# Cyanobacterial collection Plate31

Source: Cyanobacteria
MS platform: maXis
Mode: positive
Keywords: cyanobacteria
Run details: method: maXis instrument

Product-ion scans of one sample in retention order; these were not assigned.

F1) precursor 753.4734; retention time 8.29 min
208.099	5
217.168	4
257.825	4
287.083	3
318.231	3
324.297	6
325.294	4
346.271	100
346.350	4
347.276	29
348.252	23
349.252	4
373.279	6
396.158	3
398.283	4
425.285	9
426.289	14
427.257	5
427.306	11
428.174	25
428.314	5
429.182	4
430.176	30
430.336	6
431.178	4
432.182	4
432.314	3
434.283	4
435.314	4
467.294	7
467.534	4
474.322	4
709.398	5
711.377	5
712.370	5
751.466	7

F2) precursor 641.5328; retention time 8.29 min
122.104	6
129.084	5
165.122	5
182.081	5
259.137	5
265.123	5
283.233	5
296.260	26
297.257	11
298.256	6
306.276	7
310.276	7
318.240	36
319.248	10
320.257	5
321.132	6
321.255	10
324.160	6
324.286	39
326.301	7
336.243	14
337.254	6
346.064	6
346.271	100
347.278	11
348.273	5
356.295	11
360.259	5
362.241	7
380.253	8
410.182	5
444.265	8
446.266	6
603.861	5
621.484	7
638.425	5

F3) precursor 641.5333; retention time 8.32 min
135.090	7
141.896	6
182.077	7
228.971	6
237.159	7
251.186	6
252.164	5
278.248	6
296.257	30
297.258	8
318.164	6
318.240	55
319.240	13
320.222	5
320.252	9
324.287	10
336.251	28
346.271	100
347.275	34
348.279	6
355.430	5
356.295	16
366.210	10
375.226	6
386.187	7
386.218	7
399.185	5
428.299	6
444.272	5
446.288	7
453.335	6
622.485	5
623.485	6
627.360	6
639.423	11
641.530	8

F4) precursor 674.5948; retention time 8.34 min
346.272	99
347.274	35
348.287	100
349.289	25
350.290	3

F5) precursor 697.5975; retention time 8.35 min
109.101	12
142.090	13
154.801	10
175.115	10
191.186	13
193.136	10
197.190	13
221.160	11
246.102	11
266.249	10
325.164	11
346.271	72
347.191	10
347.267	23
348.282	57
349.294	14
351.149	11
351.307	11
364.245	13
367.224	10
367.844	11
370.235	12
371.164	10
373.206	10
374.303	100
375.304	17
376.230	12
377.324	11
379.295	10
382.260	12
413.187	19
414.191	14
414.312	10
524.876	12
551.328	13
681.463	16

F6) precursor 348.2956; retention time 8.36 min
306.277	3
346.272	100

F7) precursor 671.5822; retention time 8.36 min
346.272	100
347.275	22
348.287	65
349.290	13
669.549	2

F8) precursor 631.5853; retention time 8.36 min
172.115	2
174.013	2
296.257	2
297.262	4
305.171	4
306.273	4
324.299	2
325.813	2
336.248	4
337.253	2
346.270	61
347.275	13
348.287	100
349.219	3
349.288	28
350.295	5
628.440	3

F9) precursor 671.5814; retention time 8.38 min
336.246	2
346.271	100
347.274	22
348.287	74
349.288	12
350.298	3

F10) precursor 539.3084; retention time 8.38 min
133.177	62
163.078	62
170.116	58
170.144	54
183.111	56
188.046	64
193.103	64
198.960	68
206.906	62
213.165	100
216.098	73
228.149	68
228.227	62
233.124	62
233.192	74
239.152	67
246.074	54
253.145	68
305.128	54
322.056	62
343.189	56
343.222	89
360.230	72
380.206	62
387.252	91
388.259	81
399.801	69
439.270	56
444.196	96
449.351	63
463.359	63
494.536	59
510.004	56
522.994	69
536.352	56
537.291	72

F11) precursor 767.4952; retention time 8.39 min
173.007	8
174.886	8
200.845	6
203.094	7
219.102	8
231.005	7
286.255	8
295.217	6
297.265	7
325.881	7
346.271	100
347.275	21
348.229	10
348.285	22
349.291	12
362.265	63
374.746	9
394.294	10
412.163	6
414.729	8
419.110	6
436.397	7
438.295	7
439.116	7
439.280	8
442.193	71
443.199	33
444.189	81
444.315	7
445.189	23
445.339	6
456.330	7
469.976	8
477.170	6
479.272	6
765.457	9

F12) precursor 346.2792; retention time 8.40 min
61.979	21
79.065	19
137.883	18
142.839	17
162.961	17
167.180	19
185.128	19
204.142	19
216.075	24
245.160	20
246.183	22
251.243	17
262.035	19
287.189	24
291.998	28
292.825	27
305.249	17
306.278	100
307.277	49
319.063	19
319.188	19
321.282	19
326.170	19
326.317	17
328.211	21
329.160	17
342.777	21
343.271	17

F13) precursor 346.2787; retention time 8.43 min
111.904	26
119.072	25
136.091	31
147.080	29
161.127	37
164.073	28
169.116	30
174.137	28
207.145	38
207.253	26
211.087	28
218.072	30
218.278	31
221.143	27
229.007	28
250.723	27
264.709	25
271.966	35
273.224	26
284.007	39
301.377	35
303.225	27
306.278	100
308.274	30
308.998	36
323.226	27
325.214	25
335.028	27
335.790	28
340.742	37

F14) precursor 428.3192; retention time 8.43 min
96.894	35
122.062	43
142.088	36
145.067	39
154.126	38
169.108	42
171.008	42
189.021	46
191.183	44
197.179	33
198.153	37
206.123	42
212.170	37
241.197	40
241.980	48
249.184	41
263.209	36
293.132	34
298.278	48
310.196	36
342.283	39
346.271	70
348.252	100
349.257	57
350.264	35
353.273	36
356.223	35
382.410	41
386.225	35
387.294	37
390.705	60
401.993	40
410.308	43
420.946	34
425.281	34
426.290	70

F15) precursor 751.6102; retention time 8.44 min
137.054	6
163.116	7
173.122	7
188.116	7
234.186	7
242.928	6
243.157	7
271.139	5
296.259	12
336.254	7
346.272	100
347.271	24
348.247	29
348.276	13
349.252	10
350.273	6
350.756	6
364.079	5
394.284	10
415.156	6
427.238	7
428.174	24
428.308	72
429.174	9
429.306	20
430.178	25
430.299	6
430.339	8
432.335	7
466.351	6
503.308	6
511.364	6
661.470	6
709.376	9
710.386	9
711.376	6

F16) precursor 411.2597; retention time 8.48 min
52.038	30
109.102	34
121.048	29
121.102	39
129.052	36
143.086	44
147.118	33
159.891	34
165.000	31
182.022	34
183.043	32
192.147	35
197.125	28
198.049	31
218.037	28
226.166	30
234.283	31
245.197	28
251.040	33
269.104	34
273.024	45
279.084	31
289.202	28
297.113	45
299.186	35
312.133	100
322.370	28
325.206	31
336.251	61
342.242	31
383.204	36
392.189	30
408.306	28
408.344	53
409.232	36
409.322	28

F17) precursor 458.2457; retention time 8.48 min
106.119	18
109.030	39
109.098	17
111.042	25
152.114	19
152.145	19
170.085	19
179.101	100
180.174	16
197.095	17
211.114	16
222.163	19
238.152	18
255.157	15
271.050	16
286.116	48
287.120	21
296.257	96
297.260	30
299.259	17
302.178	18
309.263	18
318.245	23
329.210	19
346.271	34
355.231	16
370.183	22
370.252	19
371.161	19
387.223	16
402.755	20
414.201	18
415.198	25
415.276	17
443.053	17
456.148	16

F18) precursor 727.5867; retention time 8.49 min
88.103	6
108.084	5
118.872	5
143.105	5
208.134	5
215.143	7
237.738	5
286.033	5
296.267	5
306.282	5
324.286	5
335.902	5
336.247	27
342.205	5
346.197	5
346.270	100
347.273	39
347.324	5
348.287	50
349.275	5
360.234	5
362.277	8
374.261	5
392.181	5
395.190	5
402.300	5
404.292	72
405.292	25
408.287	6
411.251	14
412.253	13
442.197	7
444.196	6
502.887	5
634.493	5
707.020	6

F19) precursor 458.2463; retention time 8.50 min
96.882	39
105.071	30
112.116	28
129.990	33
145.094	36
150.161	28
159.132	29
161.134	27
173.101	33
179.100	49
182.156	27
189.908	29
196.098	45
197.103	29
197.122	30
208.145	31
239.148	35
244.084	100
245.050	37
255.178	34
286.125	92
287.130	36
296.261	48
315.202	28
318.226	32
348.282	36
361.314	27
375.270	33
383.324	29
391.464	30
393.214	27
414.189	41
415.193	47
438.332	29
456.320	27
456.398	49

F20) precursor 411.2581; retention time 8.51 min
118.127	34
133.034	45
133.101	30
137.131	39
149.126	33
153.057	39
168.004	30
191.158	41
196.243	32
204.981	31
232.789	33
251.050	41
256.213	36
259.280	34
274.020	33
288.684	30
297.196	34
300.199	39
305.067	31
310.321	46
311.303	37
312.147	62
313.146	33
324.238	34
329.159	32
332.294	100
333.324	37
336.255	34
348.013	32
353.264	33
373.190	30
378.221	46
390.173	44
409.249	34
409.311	45
409.373	33

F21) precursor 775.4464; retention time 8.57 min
156.139	3
399.211	100
400.213	26
401.207	11
402.210	3
451.246	7

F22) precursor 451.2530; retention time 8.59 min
108.086	39
127.106	33
130.163	36
133.106	58
144.992	37
149.139	52
150.025	38
173.098	36
178.992	41
182.081	59
200.070	41
207.130	41
218.046	46
223.091	33
230.128	41
241.849	37
253.113	35
279.154	37
295.812	37
300.017	36
321.042	33
323.228	36
324.272	33
336.256	100
376.289	33
377.224	41
388.273	35
389.333	35
410.485	38
414.178	38
414.259	33
419.709	37
428.809	36
434.347	35
448.334	41
449.350	53

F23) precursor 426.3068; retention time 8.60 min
95.092	20
125.097	24
127.104	18
149.056	19
151.038	18
151.075	23
157.090	17
177.168	19
189.095	23
212.182	16
221.836	19
251.136	18
251.237	22
253.973	21
283.159	23
306.286	21
309.274	17
312.661	23
313.147	16
313.256	21
318.242	100
319.195	28
319.248	37
346.271	69
346.375	21
347.279	40
348.269	23
349.296	18
358.292	18
360.986	26
370.230	23
373.938	18
386.097	18
388.290	21
394.191	19
406.118	19

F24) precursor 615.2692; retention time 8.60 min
44.922	7
105.072	7
123.117	8
177.035	7
205.064	8
218.122	10
221.157	13
242.249	7
247.134	7
284.284	8
296.250	8
297.043	7
302.155	7
318.232	18
332.294	14
333.191	7
334.262	9
336.250	49
337.246	8
347.273	8
349.222	8
358.250	9
366.300	7
395.037	9
416.259	7
434.728	9
437.200	7
510.209	10
539.243	100
539.675	7
540.248	52
540.313	7
546.190	8
546.423	8
611.929	8
612.391	12

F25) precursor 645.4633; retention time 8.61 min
173.086	11
182.079	52
208.114	10
221.149	16
233.146	9
260.167	20
262.152	9
269.190	11
289.145	9
296.254	17
297.262	19
303.159	13
313.274	9
318.182	9
318.244	24
319.141	9
324.291	16
335.760	10
336.250	100
346.273	38
347.275	12
348.284	15
367.229	16
446.286	13
448.303	20
458.331	13
522.658	10
537.222	13
541.225	11
574.410	15
576.397	9
642.432	11
642.482	10
643.401	12
643.440	25
645.471	19

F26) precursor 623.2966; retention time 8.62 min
95.085	14
123.111	11
151.144	8
157.116	8
163.142	13
172.142	8
173.125	8
179.188	8
197.188	7
208.922	8
210.784	8
216.150	8
223.169	8
235.116	9
278.244	18
279.235	8
293.064	9
296.258	100
297.266	19
312.176	8
324.293	11
333.203	8
336.254	22
337.254	26
346.285	20
348.360	8
462.210	8
485.228	21
492.235	12
531.236	15
533.361	10
549.255	19
559.228	19
560.240	8
603.502	10
620.450	13

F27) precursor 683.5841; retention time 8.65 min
90.979	5
130.161	6
147.155	6
150.840	5
165.130	6
176.113	6
191.082	6
197.196	5
214.155	5
229.085	6
234.863	5
262.235	7
318.242	9
323.208	6
333.227	6
336.250	32
346.271	100
347.276	27
348.286	32
349.284	8
350.298	8
352.219	6
356.261	7
356.321	6
360.289	15
361.293	11
364.227	5
365.249	7
367.251	8
377.225	6
391.335	6
392.316	6
399.211	12
405.793	6
409.196	6
529.282	9

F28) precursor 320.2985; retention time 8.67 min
117.070	17
142.086	19
143.921	12
161.132	16
164.106	15
175.115	16
187.151	14
195.995	18
210.024	14
213.994	17
220.935	16
240.165	13
241.079	13
247.161	13
248.026	19
259.050	16
266.054	19
266.174	15
274.970	12
278.284	12
290.276	13
296.912	18
305.909	13
318.238	100

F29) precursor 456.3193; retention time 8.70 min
64.996	41
124.997	42
132.986	41
140.144	100
152.062	40
157.080	44
161.133	39
163.066	40
201.121	44
234.904	42
244.079	42
255.163	47
255.210	47
270.042	49
270.117	41
286.109	44
298.309	46
309.231	41
311.265	39
318.242	47
319.234	70
342.260	43
346.269	42
350.080	48
369.130	43
406.281	46
410.298	47
413.170	64
413.215	41
416.108	49
418.291	47
435.357	43
436.271	50
437.686	40
453.275	50
454.328	48

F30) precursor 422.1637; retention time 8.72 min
108.082	25
123.066	24
133.120	32
137.056	30
142.936	24
159.109	24
160.128	23
165.947	25
168.915	27
169.216	27
171.828	25
182.083	23
183.113	25
194.894	23
196.130	56
204.153	23
204.199	26
210.147	35
211.920	57
235.961	30
255.133	34
259.794	24
267.984	68
286.049	23
303.230	46
309.022	26
313.205	85
318.242	64
333.750	24
346.276	36
349.061	30
359.203	32
407.287	27
419.280	100
420.280	64
420.385	27

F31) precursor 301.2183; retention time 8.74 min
96.089	14
98.122	10
101.062	11
120.860	12
138.135	10
139.073	11
147.092	12
151.940	15
165.095	14
167.049	14
183.170	11
187.192	11
194.159	11
215.193	11
225.210	10
228.230	13
229.235	33
230.238	11
239.236	19
240.243	17
251.227	11
252.722	12
257.245	26
257.305	11
258.250	95
273.778	10
276.264	11
297.273	12
298.268	10
298.308	20
299.138	11
299.231	13
299.274	17
299.314	100

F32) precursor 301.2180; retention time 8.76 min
91.057	6
96.095	7
102.951	7
103.078	6
104.079	17
109.106	7
111.959	8
118.093	6
122.108	6
123.119	6
124.122	6
134.167	6
138.133	6
140.152	6
148.864	7
151.144	6
157.113	6
182.100	7
189.087	7
191.192	6
202.191	8
204.185	6
211.027	7
229.238	9
239.235	10
239.965	7
240.241	35
257.248	20
258.251	100
259.253	13
265.967	6
270.138	6
276.264	12
277.250	6
298.310	18
299.309	7

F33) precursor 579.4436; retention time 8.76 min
104.864	12
121.101	11
140.011	12
153.092	10
176.086	10
191.183	12
213.125	11
220.131	11
223.169	14
225.162	13
238.064	12
248.210	11
256.230	11
259.179	11
296.258	23
297.253	23
301.212	100
302.214	37
316.194	10
318.747	14
319.234	11
320.263	10
323.032	11
323.194	12
324.200	11
325.208	23
337.263	10
371.219	11
399.269	10
487.365	11
490.206	10
491.290	10
535.292	13
576.400	19
577.351	15
577.408	15

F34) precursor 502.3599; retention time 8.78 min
106.060	17
107.040	17
109.067	32
147.116	23
149.063	15
158.154	15
165.126	48
166.131	39
175.106	16
179.101	28
197.112	17
209.045	15
219.101	24
220.093	17
228.108	16
249.228	18
263.163	17
288.198	15
297.269	16
300.255	17
316.197	15
318.239	15
347.175	16
387.431	18
388.066	15
403.273	16
413.373	15
420.272	16
427.240	17
435.865	19
444.077	15
456.433	18
460.089	17
500.292	27
500.350	100
500.366	60

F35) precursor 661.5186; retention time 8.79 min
163.022	7
168.061	12
182.078	28
192.096	10
221.102	10
222.105	11
232.136	8
263.164	19
294.243	7
296.258	28
297.261	10
318.238	11
319.246	9
324.291	26
336.252	100
337.254	30
338.307	9
346.268	30
347.283	16
348.166	9
348.208	9
348.250	17
350.259	22
360.284	23
366.221	12
374.234	10
413.342	9
422.350	8
459.329	8
460.365	8
462.288	9
465.330	9
544.436	10
584.183	8
659.364	8
659.453	13

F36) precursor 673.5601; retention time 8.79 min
65.086	9
143.186	6
148.086	6
169.043	6
182.079	11
200.121	6
255.207	11
273.228	7
279.178	6
296.899	7
326.295	7
336.250	100
337.251	34
338.260	12
338.300	14
346.274	26
347.279	10
348.284	9
348.790	6
351.278	8
360.285	89
361.290	28
362.216	7
362.302	10
364.281	10
377.303	8
394.289	7
414.673	7
420.354	7
428.270	7
484.428	7
606.902	7
618.464	10
670.394	11
670.447	13
671.384	8

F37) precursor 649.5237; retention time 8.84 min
107.975	5
110.858	4
134.128	4
148.991	4
151.080	4
153.090	4
173.133	4
182.076	4
235.098	4
236.115	5
252.165	4
260.112	4
265.174	5
268.785	4
279.250	4
291.200	4
296.260	14
322.082	4
323.104	4
336.202	4
336.252	100
336.325	4
337.254	24
338.253	13
341.213	4
364.295	6
374.139	4
378.304	4
432.710	5
448.309	4
454.310	4
535.338	4
543.279	4
564.359	7
645.440	4
647.432	7

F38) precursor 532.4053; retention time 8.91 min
109.100	57
119.085	62
127.111	34
130.156	33
152.182	33
172.136	35
182.074	35
187.073	34
211.110	33
222.115	34
223.169	48
225.159	33
230.116	38
230.246	43
249.202	38
257.154	37
260.073	38
272.146	41
275.168	68
279.976	34
296.256	37
309.197	39
310.188	36
331.230	38
335.217	40
336.212	57
376.706	38
394.882	35
443.305	52
463.206	47
507.276	94
510.715	39
529.368	45
529.498	35
530.305	64
530.380	100

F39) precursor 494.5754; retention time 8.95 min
109.092	55
142.050	63
177.128	55
185.136	63
189.166	58
205.159	72
233.118	53
235.241	59
238.227	62
241.234	59
265.156	61
329.215	54
330.320	62
337.243	57
351.271	61
358.002	57
371.228	58
375.319	81
393.333	93
394.351	65
395.745	57
396.783	54
419.313	100
424.272	55
434.359	57
435.322	92
438.493	55
478.528	80
479.405	63
480.734	59
492.239	57
492.323	89

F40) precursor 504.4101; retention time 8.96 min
133.060	13
157.143	11
164.140	12
178.088	14
196.861	13
206.072	13
228.105	39
231.050	11
267.114	11
269.798	15
293.282	13
296.268	14
299.203	12
300.202	13
301.210	18
305.134	11
306.236	29
318.245	17
328.207	11
351.226	13
361.300	11
379.334	13
381.201	12
395.294	13
405.004	13
413.337	12
420.958	11
429.387	13
430.324	19
434.291	42
453.263	11
469.317	12
489.366	15
501.361	15
501.402	18
502.351	100
